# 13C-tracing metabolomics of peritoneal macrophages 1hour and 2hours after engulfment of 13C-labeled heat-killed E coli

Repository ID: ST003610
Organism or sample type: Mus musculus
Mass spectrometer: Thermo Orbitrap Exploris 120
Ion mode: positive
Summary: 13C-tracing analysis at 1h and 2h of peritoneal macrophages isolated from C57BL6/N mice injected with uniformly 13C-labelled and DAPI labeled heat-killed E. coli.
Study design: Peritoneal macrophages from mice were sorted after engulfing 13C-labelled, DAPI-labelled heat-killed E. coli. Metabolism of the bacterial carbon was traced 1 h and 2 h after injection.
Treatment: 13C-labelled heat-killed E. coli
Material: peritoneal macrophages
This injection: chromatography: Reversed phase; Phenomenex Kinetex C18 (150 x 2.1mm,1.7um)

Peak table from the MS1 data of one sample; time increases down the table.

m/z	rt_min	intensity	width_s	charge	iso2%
770.510	2.75	1.3e5	14	-	-
226.012	2.75	1.2e5	68	-	-
758.525	2.75	5.0e4	14	-	-
182.962	2.75	5.0e4	18	-	-
145.954	2.75	4.5e4	7	-	-
367.336	2.75	4.4e4	3	-	-
80.948	2.75	6.0e4	21	-	-
715.215	2.75	5.0e4	14	-	-
327.698	2.75	4.4e4	2	-	-
97.076	2.76	8.5e5	2	-	-
101.071	2.76	6.6e5	2	-	-
113.107	2.76	2.6e5	4	-	-
795.069	2.76	8.3e4	5	-	-
127.087	2.76	6.0e4	1	-	-
108.056	2.76	4.9e4	4	-	-
586.439	2.76	4.8e4	4	-	-
222.171	2.76	4.6e4	4	-	-
350.327	2.76	9.0e4	4	-	-
795.574	2.77	2.0e5	25	-	-
537.422	2.77	1.0e5	6	-	-
235.167	2.77	6.9e4	4	-	-
199.180	2.77	4.5e4	51	-	-
119.086	2.77	4.3e4	7	-	-
182.140	2.77	4.1e4	2	-	-
749.532	2.77	2.6e5	13	-	-
110.522	2.77	1.2e5	1	-	-
100.063	2.77	5.4e4	2	-	-
280.097	2.77	4.5e4	4	-	-
553.369	2.78	4.8e5	12	1	-
123.079	2.78	4.1e5	4	-	-
554.176	2.78	2.9e5	1	1	25
98.072	2.78	1.6e5	4	-	-
101.108	2.78	1.5e5	2	-	-
371.101	2.78	1.1e5	2	-	-
561.474	2.78	9.5e4	9	-	-
559.132	2.78	8.8e4	1	-	-
698.521	2.78	7.9e4	2	-	-
85.040	2.78	6.6e4	9	-	-
763.602	2.78	5.8e4	9	-	-
233.151	2.78	5.6e4	4	-	-
477.359	2.78	4.6e4	2	-	-
133.033	2.78	4.2e4	6	-	-
516.416	2.78	6.2e5	11	-	-
539.391	2.78	4.9e5	12	-	-
703.476	2.78	1.6e5	3	1	-
100.112	2.78	1.4e5	94	-	-
114.128	2.78	1.2e5	92	-	-
580.361	2.78	8.4e4	4	-	-
70.048	2.78	7.4e4	6	-	-
326.196	2.78	5.6e4	7	-	-
105.043	2.78	5.1e4	7	-	-
552.484	2.78	4.5e4	2	-	-
539.402	2.79	6.9e5	13	-	-
125.090	2.79	1.6e5	2	-	-
534.435	2.79	1.1e5	10	-	-
776.560	2.79	1.1e5	28	-	-
114.074	2.79	8.2e4	2	-	-
121.064	2.79	6.5e4	10	-	-
120.026	2.79	6.2e4	6	-	-
135.079	2.79	4.3e4	2	-	-
841.592	2.79	4.3e4	6	-	-
361.234	2.79	9.1e4	2	-	-
185.989	2.79	8.1e4	74	-	-
142.991	2.79	6.4e4	74	-	-
205.017	2.79	6.0e4	19	-	-
115.964	2.79	5.5e4	18	-	-
172.115	2.79	5.4e4	4	-	-
383.216	2.79	5.3e4	2	-	-
555.366	2.79	5.1e4	11	-	-
605.383	2.79	4.6e4	11	-	-
475.413	2.79	4.2e4	5	-	-
158.986	2.79	4.2e4	17	-	-
140.082	2.79	4.5e5	4	-	-
155.129	2.79	2.6e5	3	-	-
179.129	2.79	1.8e5	3	-	-
175.098	2.79	1.6e5	2	-	-
115.050	2.79	1.6e5	4	-	-
125.071	2.79	1.2e5	6	-	-
148.087	2.79	9.5e4	4	-	-
96.068	2.79	9.3e4	11	-	-
167.093	2.79	9.2e4	4	-	-
181.108	2.79	6.6e4	2	-	-
189.113	2.79	4.9e4	2	-	-
221.151	2.79	4.6e4	2	-	-
507.441	2.79	4.4e4	10	-	-
560.471	2.80	2.4e5	12	-	-
517.420	2.80	1.2e5	10	-	-
540.406	2.80	1.1e5	8	-	-
72.081	2.80	1.1e5	8	-	-
123.092	2.80	5.9e4	5	-	-
731.607	2.80	4.6e4	33	-	-
328.194	2.80	4.2e4	6	-	-
748.528	2.80	5.6e5	14	-	-
768.554	2.80	4.0e5	25	-	-
132.531	2.80	3.7e5	40	-	-
100.510	2.80	2.4e5	27	-	-
767.542	2.80	2.1e5	22	-	-
540.393	2.80	1.8e5	13	1	-
110.522	2.80	1.7e5	2	-	-
140.996	2.80	1.5e5	73	-	-
